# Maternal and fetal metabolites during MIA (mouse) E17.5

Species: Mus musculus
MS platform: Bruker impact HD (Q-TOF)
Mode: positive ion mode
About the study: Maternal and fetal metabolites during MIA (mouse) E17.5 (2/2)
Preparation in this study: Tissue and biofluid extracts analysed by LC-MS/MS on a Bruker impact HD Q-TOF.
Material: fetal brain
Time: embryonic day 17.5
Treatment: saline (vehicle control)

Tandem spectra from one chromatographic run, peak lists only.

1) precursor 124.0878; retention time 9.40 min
|Peak m/z|Relative intensity|
|-----|-----|
|124.0868|100|
|80.0500|6|

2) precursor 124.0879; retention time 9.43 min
|Peak m/z|Relative intensity|
|-----|-----|
|124.0870|100|
|80.0488|7|

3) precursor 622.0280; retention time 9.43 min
|Peak m/z|Relative intensity|
|-----|-----|
|622.0328|100|
|540.0116|13|
|619.3651|9|
|558.0240|7|
|87.0430|6|
|393.9723|6|
|244.9297|6|
|267.0149|5|
|455.9958|5|
|602.5970|5|
|262.2529|5|
|311.9551|5|
|544.3032|5|
|620.3860|5|
|412.7101|5|
|233.1759|5|
|229.9287|4|
|330.9348|4|
|417.8134|4|
|415.2297|4|
|457.7395|4|
|348.8769|4|

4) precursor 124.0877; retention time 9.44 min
|Peak m/z|Relative intensity|
|-----|-----|
|123.0553|100|
|124.0872|98|
|123.9664|10|
|123.0885|9|
|124.0160|5|

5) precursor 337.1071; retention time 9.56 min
|Peak m/z|Relative intensity|
|-----|-----|
|337.1080|100|
|81.0696|8|
|308.0980|8|
|123.1202|8|
|254.9819|7|
|321.3268|7|
|218.8771|6|
|264.1330|6|
|310.8357|5|
|298.3120|5|
|213.8790|4|
|315.8702|4|

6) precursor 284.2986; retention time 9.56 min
|Peak m/z|Relative intensity|
|-----|-----|
|284.2993|100|
|261.8942|30|
|243.8869|18|
|279.9061|15|
|203.8901|13|
|281.8830|13|
|240.8802|12|
|222.8754|11|
|249.2564|8|
|125.1375|8|
|242.2861|8|
|125.0943|8|
|233.8950|7|
|282.2752|7|
|265.1916|7|
|268.3038|7|
|113.1350|7|
|268.2500|6|
|263.8696|5|
|227.1018|4|
|228.8977|4|

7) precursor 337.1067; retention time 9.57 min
|Peak m/z|Relative intensity|
|-----|-----|
|337.1075|100|
|261.0443|8|
|289.2789|7|
|335.2421|7|
|270.2524|7|
|131.0034|7|
|243.0715|7|

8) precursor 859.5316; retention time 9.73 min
|Peak m/z|Relative intensity|
|-----|-----|
|599.5051|100|
|600.5092|58|
|207.9979|51|
|184.0739|48|
|264.2708|29|
|520.5143|23|
|856.5888|19|
|859.5241|19|
|313.2767|18|
|673.5225|14|
|314.2869|14|
|155.0091|12|
|282.2812|11|
|651.5396|11|
|203.1774|10|
|119.0851|9|
|115.0569|9|
|857.5726|8|
|269.2291|8|
|677.5463|8|
|599.4288|8|
|121.1033|7|

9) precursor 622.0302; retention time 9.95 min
|Peak m/z|Relative intensity|
|-----|-----|
|622.0282|100|
|619.3648|27|
|620.3647|9|
|349.9649|9|
|619.4377|9|
|618.5121|8|
|289.9443|8|
|331.9574|8|
|151.9624|7|
|141.0993|7|
|558.0093|7|
|164.9619|7|
|192.9259|7|
|247.9247|7|
|261.1763|7|
|287.9427|7|
|333.9576|7|
|391.9698|7|
|243.1617|6|
|332.1469|6|
|562.6487|6|
|620.0874|6|

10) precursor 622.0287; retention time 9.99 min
|Peak m/z|Relative intensity|
|-----|-----|
|622.0316|100|
|619.3745|28|
|539.9946|10|
|477.9849|10|
|242.2891|8|
|620.3854|8|
|391.9747|8|
|395.9707|8|
|413.9794|7|
|620.4563|6|
|267.9457|6|
|392.2821|6|
|270.2104|6|
|528.2152|6|
|149.1033|6|
|243.2994|5|
|248.1049|5|
|329.9660|5|
|113.0085|5|
|186.9597|5|
|247.9329|5|
|229.9772|4|

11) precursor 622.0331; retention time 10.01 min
|Peak m/z|Relative intensity|
|-----|-----|
|622.0298|100|
|619.3658|18|
|331.9543|13|
|540.0068|12|
|191.9537|7|
|620.4315|6|
|274.9329|6|
|455.9854|5|
|204.9834|5|
|226.9821|5|
|79.0555|5|
|339.2974|5|
|475.9944|5|
|442.5426|5|
|215.1598|5|
|619.3151|5|
|268.9252|4|
|183.0634|4|
|208.9442|4|
|615.6304|4|
|267.9297|4|
|477.9992|4|

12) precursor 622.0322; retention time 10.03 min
|Peak m/z|Relative intensity|
|-----|-----|
|622.0334|100|
|619.3716|15|
|331.9541|11|
|558.0264|10|
|476.0002|7|
|265.2524|6|
|337.9550|6|
|415.9994|6|
|349.9615|6|
|538.9792|6|
|605.7242|6|
|477.9925|5|
|413.9713|5|
|423.4630|5|
|620.4573|5|
|540.0131|5|
|620.3657|5|
|243.2907|5|
|287.9504|5|
|246.9353|5|
|207.9541|4|
|191.1830|4|

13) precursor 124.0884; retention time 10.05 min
|Peak m/z|Relative intensity|
|-----|-----|
|124.0878|100|
|122.0947|8|
|115.9620|6|
|116.9737|5|

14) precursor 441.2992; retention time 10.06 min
|Peak m/z|Relative intensity|
|-----|-----|
|441.3032|100|
|408.2526|8|
|83.0879|8|
|277.0573|7|
|130.9991|7|
|430.2106|7|
|269.0717|7|
|115.9650|6|
|184.0724|6|
|247.0986|6|
|224.9945|6|
|304.0608|6|
|423.0175|6|
|184.8934|5|
|368.2063|5|
|417.8109|5|
|437.0417|5|
|179.0384|5|
|213.9489|5|
|228.9466|5|
|315.1538|5|
|340.3181|5|

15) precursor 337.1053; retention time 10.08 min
|Peak m/z|Relative intensity|
|-----|-----|
|337.1065|100|
|190.1236|10|
|309.9020|10|
|298.3154|9|
|335.1018|9|
|335.2268|8|
|296.2955|7|

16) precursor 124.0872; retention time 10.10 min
|Peak m/z|Relative intensity|
|-----|-----|
|124.0885|100|
|122.0966|4|

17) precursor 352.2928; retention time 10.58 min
|Peak m/z|Relative intensity|
|-----|-----|
|184.0749|100|
|264.2710|60|
|343.2903|16|
|265.2762|14|
|344.2975|10|
|125.0016|8|
|266.2746|8|
|256.2654|6|
|79.0164|6|
|187.0927|6|
|347.0418|6|
|83.0876|5|
|265.2513|4|
|264.1595|4|
|124.1199|4|
|97.1042|4|
|205.1988|4|
|237.0210|4|
|335.3040|4|
|189.0597|3|
|202.1298|3|
|154.9261|3|

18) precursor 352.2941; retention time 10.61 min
|Peak m/z|Relative intensity|
|-----|-----|
|184.0747|100|
|264.2725|43|
|343.2968|29|
|256.2663|12|
|343.7920|9|
|185.0755|9|
|343.2135|9|
|102.0945|8|
|151.1516|7|
|85.1024|7|
|137.1349|7|
|125.0052|6|
|184.0403|6|
|313.1397|6|
|193.9853|6|
|267.1920|6|
|289.1146|6|
|350.1830|6|
|264.2097|4|
|166.0308|4|
|344.1502|3|

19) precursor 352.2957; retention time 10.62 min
|Peak m/z|Relative intensity|
|-----|-----|
|184.0760|100|
|264.2695|52|
|343.2881|35|
|344.2897|8|
|95.0858|7|
|350.1894|7|
|130.0858|6|
|161.0650|6|
|167.0955|6|
|263.1548|6|
|124.9862|5|
|256.2553|5|
|322.2751|5|
|265.2458|5|
|343.7862|5|
|213.1112|5|
|82.0647|5|
|85.1000|5|
|293.9970|5|
|256.8651|4|
|238.8163|3|
|260.9093|3|

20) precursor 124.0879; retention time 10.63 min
|Peak m/z|Relative intensity|
|-----|-----|
|124.0893|100|
|123.0550|40|
|123.0934|11|
|124.1119|7|
|122.9655|6|
|124.0367|5|
|123.9641|5|
|123.9431|3|

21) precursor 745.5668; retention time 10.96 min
|Peak m/z|Relative intensity|
|-----|-----|
|184.0747|100|
|734.5707|17|
|735.5822|7|
|185.0808|6|
|551.5054|5|
|124.9999|4|
|146.9802|3|
|697.4753|3|
|742.5806|2|
|698.4826|2|

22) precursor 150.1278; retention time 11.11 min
|Peak m/z|Relative intensity|
|-----|-----|
|150.1309|100|
|135.1089|13|
|126.8558|9|
|110.0334|6|
|91.0556|6|
|132.1010|4|

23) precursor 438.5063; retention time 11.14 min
|Peak m/z|Relative intensity|
|-----|-----|
|438.5074|100|
|331.1772|7|
|349.1949|6|
|367.1990|4|
|123.1127|4|
|203.0216|3|
|314.1757|3|
|404.7592|3|
|405.7582|3|
|351.1832|3|
|125.0015|3|
|201.0555|3|
|370.2136|3|
|240.1015|3|
|167.0377|3|
|372.2197|3|
|367.1757|2|
|144.9996|2|
|87.0450|2|
|142.9946|2|
|293.1435|2|
|418.7511|2|

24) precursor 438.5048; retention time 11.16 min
|Peak m/z|Relative intensity|
|-----|-----|
|438.5057|100|
|244.2618|9|
|395.7573|6|
|367.1985|5|
|176.9829|4|
|186.9906|4|
|419.2517|4|
|241.2292|4|
|174.9913|4|
|184.0719|4|
|242.2854|4|
|356.3564|4|
|86.0943|3|
|191.0220|3|
|351.1878|3|
|167.0435|3|
|185.9700|3|
|155.0370|3|
|124.9985|3|
|199.9433|3|
|316.1684|3|
|368.2091|3|

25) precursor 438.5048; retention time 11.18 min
|Peak m/z|Relative intensity|
|-----|-----|
|438.5038|100|
|367.2059|9|
|404.7518|7|
|240.1016|6|
|372.1993|6|
|125.0012|4|
|332.2002|4|
|349.1151|4|
|397.2466|4|
|369.1905|4|
|184.0748|3|
|215.1708|3|
|367.1668|3|
|167.0314|3|
|171.0381|3|
|419.2394|3|
|217.0418|3|
|157.0136|3|
|172.9741|3|
|178.0126|3|
|190.9894|3|
|371.1901|3|

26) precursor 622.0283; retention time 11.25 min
|Peak m/z|Relative intensity|
|-----|-----|
|622.0314|100|
|619.3726|40|
|620.3685|14|
|269.9411|8|
|289.9388|7|
|117.0892|7|
|245.1270|7|
|254.9322|6|
|186.0078|6|
|274.1905|6|
|540.0093|6|
|271.1611|5|
|619.2496|5|
|225.9357|5|
|518.0145|5|
|133.1040|5|
|175.1270|5|
|393.9636|5|
|547.4822|5|
|573.3621|5|
|81.0253|4|
|312.9942|4|

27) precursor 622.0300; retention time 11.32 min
|Peak m/z|Relative intensity|
|-----|-----|
|622.0297|100|
|619.3713|29|
|620.3721|10|
|540.0083|8|
|329.9621|8|
|408.7597|7|
|246.9230|6|
|286.8633|6|
|215.1498|5|
|365.7096|5|
|186.1182|5|
|477.9922|5|
|187.0007|5|
|289.9512|5|
|351.9658|4|
|620.5258|4|
|287.9522|4|
|417.4665|4|
|592.6953|4|
|248.9217|4|
|332.9294|4|
|558.0267|4|

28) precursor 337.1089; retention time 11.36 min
|Peak m/z|Relative intensity|
|-----|-----|
|337.1065|100|
|263.1924|13|
|335.2014|11|
|175.0957|9|
|310.8640|9|
|128.1073|8|
|269.2579|7|
|335.1458|7|
|261.1071|6|
|321.2332|6|

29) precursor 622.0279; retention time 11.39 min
|Peak m/z|Relative intensity|
|-----|-----|
|622.0281|100|
|619.3734|50|
|620.3599|20|
|117.0913|11|
|247.9356|10|
|186.1243|10|
|244.1705|9|
|302.2127|8|
|455.9885|6|
|83.0849|5|
|243.0644|5|
|400.2635|5|
|467.3109|5|
|81.0319|5|
|87.0478|5|
|146.0199|5|
|175.1435|5|
|325.2132|5|
|619.4958|5|
|248.9214|4|
|184.0751|4|
|185.1132|4|

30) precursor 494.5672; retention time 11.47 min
|Peak m/z|Relative intensity|
|-----|-----|
|494.5660|100|
|305.2400|3|
|89.0526|3|
|203.1286|3|
|119.0790|2|
|133.9735|2|
|239.1519|2|
|407.1697|2|
|448.1666|2|
|324.3354|2|
|341.7369|2|
|133.0837|2|
|475.2126|2|
|492.4585|2|
|477.4290|2|
|239.2387|2|
|283.1733|2|
|381.3542|2|
|215.9624|1|
|298.0354|1|
|491.3866|1|
|492.3111|1|

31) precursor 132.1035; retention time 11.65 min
|Peak m/z|Relative intensity|
|-----|-----|
|132.1041|100|
|86.0959|91|
|111.0170|34|
|109.0164|26|
|115.9629|23|
|121.9685|16|
|121.0240|10|
|120.0316|9|
|123.9642|9|
|116.9773|8|
|98.0086|7|

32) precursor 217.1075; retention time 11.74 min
|Peak m/z|Relative intensity|
|-----|-----|
|151.9382|100|
|112.9152|46|
|189.1078|43|
|135.0710|37|
|174.9571|34|

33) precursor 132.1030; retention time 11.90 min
|Peak m/z|Relative intensity|
|-----|-----|
|132.1007|100|
|86.0963|84|
|111.0228|24|
|120.0227|19|
|112.0213|19|
|115.9733|15|
|98.0123|11|
|105.9970|11|
|111.1113|11|
|121.9662|11|
|91.9841|10|
|109.0199|10|
|128.9633|8|
|123.9561|7|

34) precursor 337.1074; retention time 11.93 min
|Peak m/z|Relative intensity|
|-----|-----|
|337.1028|100|
|167.1797|12|
|117.0381|11|
|214.8774|10|
|169.8744|8|
|179.0915|8|
|217.0333|8|
|335.1893|8|
|335.2266|7|
|263.1565|7|
|322.3209|6|

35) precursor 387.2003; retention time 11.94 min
|Peak m/z|Relative intensity|
|-----|-----|
|387.1996|100|
|385.2562|37|
|385.3017|30|
|385.1587|13|
|341.1976|11|
|167.0546|7|
|147.0687|7|
|219.0572|5|
|339.3558|5|
|322.3191|5|
|352.8392|5|
|213.9471|5|
|340.1180|4|
|361.8804|4|
|135.9750|3|

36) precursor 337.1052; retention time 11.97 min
|Peak m/z|Relative intensity|
|-----|-----|
|337.1076|100|
|207.2195|14|
|335.2145|14|
|119.0740|12|
|249.1533|11|
|335.2744|11|
|273.1756|10|
|87.0436|9|
|216.1225|9|
|265.2402|8|
|290.9325|7|
|177.1266|6|
|317.1814|6|
|203.0909|5|
|289.1438|5|

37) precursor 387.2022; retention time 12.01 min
|Peak m/z|Relative intensity|
|-----|-----|
|387.2020|100|
|385.2589|56|
|385.2092|16|
|111.1245|8|
|385.2995|8|
|191.9053|7|
|320.9802|6|
|341.3428|6|
|245.1547|5|
|168.0700|5|
|343.1993|5|
|384.2962|5|
|341.1936|4|
|201.1165|4|
|218.9207|4|
|349.2822|4|
|384.7173|3|

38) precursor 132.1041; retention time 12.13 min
|Peak m/z|Relative intensity|
|-----|-----|
|86.0968|100|
|132.1024|67|
|97.0108|37|
|109.0215|29|
|106.0171|25|
|107.0131|16|
|92.9479|15|
|98.0076|15|
|120.0273|15|
|87.1011|14|
|86.0813|12|
|118.0247|12|
|115.9551|9|
|121.9666|6|

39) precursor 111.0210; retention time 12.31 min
|Peak m/z|Relative intensity|
|-----|-----|
|97.0090|100|
|109.0197|46|
|106.0164|39|
|88.0055|38|
|98.0053|24|
|100.0163|15|
|79.0006|13|
|103.1287|12|
|101.0116|10|

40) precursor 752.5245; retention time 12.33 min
|Peak m/z|Relative intensity|
|-----|-----|
|184.0759|100|
|752.5190|72|
|750.5452|40|
|146.9818|36|
|573.4844|21|
|569.4576|20|
|361.2773|19|
|86.0968|18|
|697.4988|18|
|693.4374|16|
|749.5725|15|
|547.4715|14|
|610.5324|11|
|694.4494|10|
|571.4742|10|
|609.5293|9|
|387.2953|9|
|363.2882|8|
|362.2788|8|
|574.4949|8|
|441.2438|7|
|203.1289|6|

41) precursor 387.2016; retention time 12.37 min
|Peak m/z|Relative intensity|
|-----|-----|
|387.2001|100|
|385.2637|23|
|341.1962|23|
|385.2165|11|
|115.9700|7|
|222.9680|6|
|284.8178|6|
|353.2561|6|
|208.0604|5|
|339.3506|4|
|354.7768|4|
|348.3508|4|
|338.4161|4|
|80.9496|4|
|277.2877|3|
|325.2917|3|
|337.9401|3|
|338.7766|3|
|338.1451|2|

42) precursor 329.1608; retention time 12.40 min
|Peak m/z|Relative intensity|
|-----|-----|
|329.1619|100|
|280.9091|12|
|265.8885|10|
|304.9146|9|
|221.1221|8|
|277.1172|8|
|241.8788|8|
|124.0911|7|
|153.9691|7|
|167.0718|7|
|225.1354|7|
|327.2104|7|
|149.0634|7|
|248.9062|7|
|117.9589|7|
|286.1624|7|
|327.1414|7|
|207.1243|7|
|214.8829|7|
|270.3010|6|
|286.9718|6|
|215.0164|6|

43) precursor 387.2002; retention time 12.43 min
|Peak m/z|Relative intensity|
|-----|-----|
|387.2010|100|
|385.2613|66|
|341.1909|13|
|299.3581|9|
|150.0367|9|
|144.0009|7|
|295.1802|6|
|149.0222|6|
|183.0092|6|
|342.1987|6|
|172.9814|6|
|241.1039|5|
|290.9795|5|
|343.1367|5|
|362.8434|5|
|385.3249|5|
|169.0637|4|
|304.9813|4|
|345.1631|4|

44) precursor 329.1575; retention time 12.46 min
|Peak m/z|Relative intensity|
|-----|-----|
|329.1577|100|
|245.8811|21|
|90.9765|18|
|286.9118|14|
|286.3075|14|
|230.8900|14|
|235.8999|14|
|158.9649|13|
|263.8973|13|
|258.8880|12|
|283.1588|11|
|327.2508|10|
|265.8839|9|
|194.8692|9|
|222.8602|9|
|263.8627|8|
|149.0424|8|
|282.8742|8|
|325.7506|7|
|223.8970|7|
|188.8828|6|
|261.8949|6|

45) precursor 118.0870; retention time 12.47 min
|Peak m/z|Relative intensity|
|-----|-----|
|118.0861|100|
|93.9583|7|

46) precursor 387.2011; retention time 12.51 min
|Peak m/z|Relative intensity|
|-----|-----|
|387.2025|100|
|385.2576|25|
|283.1452|8|
|384.7162|6|
|189.0753|6|
|341.1934|6|
|385.1800|5|
|102.0820|4|
|115.9630|4|
|366.2898|4|
|208.0993|3|
|342.2115|3|
|339.3583|3|
|349.2653|3|
|384.9728|3|
|335.3345|3|
|367.0070|3|
|384.2826|3|
|385.1167|3|
|385.3254|3|
|343.2041|2|

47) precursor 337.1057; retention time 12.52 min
|Peak m/z|Relative intensity|
|-----|-----|
|337.1074|100|
|335.2190|16|
|110.0387|15|
|257.2561|11|
|148.0321|9|
|299.0085|9|
|335.1497|9|
|84.0828|9|
|183.1106|8|
|139.1139|8|
|335.1232|8|
|276.1970|7|
|209.9919|7|
|286.9581|7|
|118.9708|6|
|335.3109|5|
|335.1768|5|

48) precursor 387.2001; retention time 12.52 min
|Peak m/z|Relative intensity|
|-----|-----|
|387.2028|100|
|385.2571|26|
|341.1926|15|
|385.2945|12|
|341.2267|9|
|115.0959|6|
|117.9611|5|
|207.9592|5|
|85.0985|5|
|80.9418|5|
|332.3163|4|
|339.3364|4|
|186.0074|4|
|385.2034|4|
|217.0619|4|
|284.8121|4|
|322.3111|4|
|288.1217|3|
|301.1797|3|
|371.2485|3|
|358.2209|3|
|302.9265|2|

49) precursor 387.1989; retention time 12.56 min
|Peak m/z|Relative intensity|
|-----|-----|
|387.1980|100|
|385.2599|50|
|283.1550|20|
|341.2005|14|
|200.1928|11|
|351.2674|9|
|205.2047|8|
|340.1670|8|
|225.1151|8|
|194.9955|8|
|344.9679|8|
|191.9016|7|
|362.1665|6|
|362.3331|6|
|218.9108|5|
|165.0931|5|
|385.0063|5|

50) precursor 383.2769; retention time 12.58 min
|Peak m/z|Relative intensity|
|-----|-----|
|383.2797|100|
|338.3550|13|
|80.9477|10|
|295.1401|9|
|87.0463|9|
|207.0622|9|
|318.2425|9|
|273.1541|8|
|309.1653|7|
|309.2234|7|
|209.1120|6|
|338.3234|6|
|270.1686|6|
|173.1584|6|
|298.3376|6|
|340.0047|6|
|381.2994|6|
|180.9350|5|
|270.0205|4|

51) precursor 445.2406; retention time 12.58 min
|Peak m/z|Relative intensity|
|-----|-----|
|445.2395|100|
|443.3310|20|
|399.2414|8|
|307.9613|8|
|143.0400|7|
|443.2957|7|
|341.2096|6|
|353.2232|6|
|313.2080|6|
|96.0882|6|
|317.9779|6|
|199.0004|6|
|359.1889|5|
|360.0375|5|
|401.2686|5|
|199.0617|5|
|247.0315|5|
|169.0169|5|
|399.9641|5|
|79.0570|4|
|404.3044|4|
|125.0012|4|

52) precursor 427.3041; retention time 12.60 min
|Peak m/z|Relative intensity|
|-----|-----|
|427.3046|100|
|368.4063|7|
|203.0140|7|
|115.9701|7|
|188.0139|6|
|278.9875|6|
|97.0666|5|
|380.3201|5|
|87.0472|5|
|125.0535|5|
|408.7556|5|
|140.1533|5|
|357.1918|5|
|195.0520|5|
|381.2651|5|
|173.0121|4|
|243.0175|4|
|159.1508|4|
|127.0719|4|
|189.0073|4|
|228.2256|4|
|240.9641|4|

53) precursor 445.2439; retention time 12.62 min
|Peak m/z|Relative intensity|
|-----|-----|
|445.2422|100|
|443.3257|23|
|131.0565|8|
|247.2387|7|
|171.8099|6|
|181.1727|6|
|443.2149|6|
|159.0852|6|
|252.8739|5|
|200.1122|5|
|399.2437|5|
|229.0098|4|
|309.2578|4|
|399.9779|4|
|400.7355|4|
|396.9662|3|
|443.2542|3|
|243.9331|3|
|315.1852|3|

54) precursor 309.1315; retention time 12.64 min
|Peak m/z|Relative intensity|
|-----|-----|
|309.1337|100|
|307.1591|13|
|307.1926|12|
|283.9077|11|
|226.7464|10|
|98.9795|8|
|268.3045|8|
|193.0392|5|

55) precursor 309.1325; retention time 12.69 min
|Peak m/z|Relative intensity|
|-----|-----|
|309.1313|100|
|307.1523|20|
|82.9445|15|
|170.9626|13|
|268.2984|13|
|80.9477|11|
|140.0638|10|
|140.9027|10|
|83.0876|9|
|159.0659|9|
|180.1057|9|
|207.9459|8|
|270.2800|6|
|307.2268|5|

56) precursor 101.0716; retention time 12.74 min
|Peak m/z|Relative intensity|
|-----|-----|
|101.0709|100|
|94.9480|8|

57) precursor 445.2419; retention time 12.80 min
|Peak m/z|Relative intensity|
|-----|-----|
|445.2440|100|
|443.3437|21|
|399.2346|20|
|443.3004|15|
|341.1977|9|
|216.9297|6|
|133.0991|6|
|251.0022|6|
|381.8402|6|
|82.9440|5|
|208.9304|5|
|399.1884|5|
|423.0610|5|
|107.9658|5|
|151.9886|5|
|183.0580|5|
|90.9762|5|
|294.0907|5|
|197.9886|4|
|330.1458|4|
|256.0282|4|
|310.8453|4|

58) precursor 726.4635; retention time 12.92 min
|Peak m/z|Relative intensity|
|-----|-----|
|685.4362|100|
|686.4402|44|
|687.4449|10|
|184.0755|2|
|663.4559|2|

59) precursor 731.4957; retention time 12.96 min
|Peak m/z|Relative intensity|
|-----|-----|
|687.4424|100|
|184.0748|94|
|686.4398|66|
|688.4504|10|
|727.9763|9|
|728.4690|7|
|705.4600|4|
|124.9993|4|
|685.4338|4|
|689.4440|3|
|185.0780|3|
|686.3248|2|

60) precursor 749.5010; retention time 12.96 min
|Peak m/z|Relative intensity|
|-----|-----|
|605.5496|100|
|606.5571|52|
|87.0547|45|
|184.0748|36|
|746.5767|30|
|387.2906|30|
|747.4873|25|
|607.5569|24|
|749.4998|21|
|747.5651|17|
|663.4603|13|
|308.2927|11|
|746.4601|11|
|686.4335|10|
|664.4701|10|
|551.3353|10|
|685.4395|9|
|83.0589|8|
|608.3871|8|
|691.4087|8|
|552.3224|7|
|385.2892|7|

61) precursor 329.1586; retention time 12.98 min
|Peak m/z|Relative intensity|
|-----|-----|
|329.1582|100|
|327.2251|16|
|108.9923|11|
|251.9044|10|
|283.1766|10|
|235.8820|9|
|255.1558|9|
|325.8419|9|
|327.3643|9|
|161.0203|8|
|287.1651|8|
|119.9561|8|
|305.9367|8|
|213.8761|7|
|247.8807|7|
|286.9103|7|
|158.9672|7|
|245.8766|7|
|281.9044|7|
|264.8998|6|
|263.8904|6|
|222.8758|6|

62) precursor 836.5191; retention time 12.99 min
|Peak m/z|Relative intensity|
|-----|-----|
|836.5186|100|
|184.0760|43|
|172.0950|41|
|832.5862|19|
|173.0793|17|
|833.5803|16|
|373.2098|14|
|167.9830|14|
|185.9895|14|
|834.5185|13|
|185.0831|11|
|487.2188|11|
|649.5224|9|
|509.2070|8|
|184.0466|7|
|665.5211|7|
|552.2441|7|
|666.5040|7|
|465.2354|7|
|176.9964|6|
|125.0007|6|
|176.1101|6|

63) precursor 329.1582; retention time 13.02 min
|Peak m/z|Relative intensity|
|-----|-----|
|263.8929|100|
|90.9776|84|
|181.0738|33|
|225.8700|31|
|115.9603|28|
|162.9061|27|
|109.1012|24|
|271.1152|23|
|194.8652|21|
|265.8898|21|
|277.2557|20|
|284.1573|20|
|258.8867|19|
|285.9099|19|
|321.0016|18|
|327.1758|18|
|282.9122|16|
|284.9734|13|
